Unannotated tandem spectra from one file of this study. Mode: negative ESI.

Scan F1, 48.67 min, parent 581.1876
341.1865 98,
342.2514 17,
353.1754 2,
371.2120 71,
372.2610 16,
401.2297 31,
402.1901 6,
443.2116 19,
444.3178 2,
461.1127 100,
462.2249 21,
473.1963 20,
474.2598 4,
491.1540 10,
545.1933 4,
563.1830 21,
564.2523 6

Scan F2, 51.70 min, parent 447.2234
161.0952 4,
315.1654 100,
316.2032 13

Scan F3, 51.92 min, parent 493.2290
447.1953 100

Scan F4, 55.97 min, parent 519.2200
161.1080 2,
181.0966 11,
195.1458 7,
223.1183 23,
253.0900 9,
283.0906 13,
339.1476 100,
357.1179 28

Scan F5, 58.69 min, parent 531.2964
355.3491 7,
371.4315 14,
377.4496 9,
389.3600 13,
393.3537 24,
411.4517 58,
433.3690 11,
439.4400 24,
441.5156 6,
451.3838 89,
455.3801 13,
457.4008 7,
469.3881 92,
483.3904 17,
485.3577 43,
501.3734 10,
513.3627 100,
514.4730 9

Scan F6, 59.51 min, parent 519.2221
175.0742 3,
181.0701 21,
195.0363 5,
223.1082 21,
253.0176 5,
282.9918 7,
339.2355 6,
342.9792 4,
355.2106 3,
357.1413 3,
421.4553 6,
429.5223 4,
439.2136 4,
458.3234 3,
459.4711 4,
475.3783 4,
477.4040 3,
489.3839 100

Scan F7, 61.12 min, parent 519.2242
144.9965 7,
163.0019 100,
186.9889 31,
202.8980 4,
205.0890 5,
223.1426 8,
339.1030 8,
357.2432 5,
365.2496 7,
366.8542 3,
399.1417 9,
456.3666 13,
457.3309 5,
458.8355 6,
459.4824 9,
474.5359 4,
477.4291 10,
501.2884 4

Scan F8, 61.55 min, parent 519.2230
145.0686 4,
161.0131 5,
162.9487 75,
186.9976 53,
204.9328 3,
331.2282 17,
333.0410 6,
339.2075 6,
356.3131 3,
357.3080 5,
399.1536 29,
438.1687 7,
454.6859 3,
456.4380 5,
459.3592 100,
477.2349 27,
489.5761 2,
501.4246 3

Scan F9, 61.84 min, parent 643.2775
480.4441 3,
520.2303 20,
567.2916 16,
611.2309 100,
625.0524 2

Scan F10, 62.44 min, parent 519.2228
144.9902 11,
163.0033 100,
187.0491 7,
205.1288 2,
339.2291 5,
356.0757 2,
357.0934 12,
399.1356 13,
456.5423 2,
458.8123 7,
459.4156 61,
477.4042 49,
481.0734 3,
486.2521 2,
501.3264 3

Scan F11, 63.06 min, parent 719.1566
557.3027 30,
638.2541 100

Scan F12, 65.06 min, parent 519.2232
161.0015 100,
162.0219 5,
178.9706 23,
180.1113 2,
203.0761 2,
339.2338 3,
356.1592 10,
357.1923 10,
459.2536 6,
475.2139 4,
477.2073 40

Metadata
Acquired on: LTQ-FT
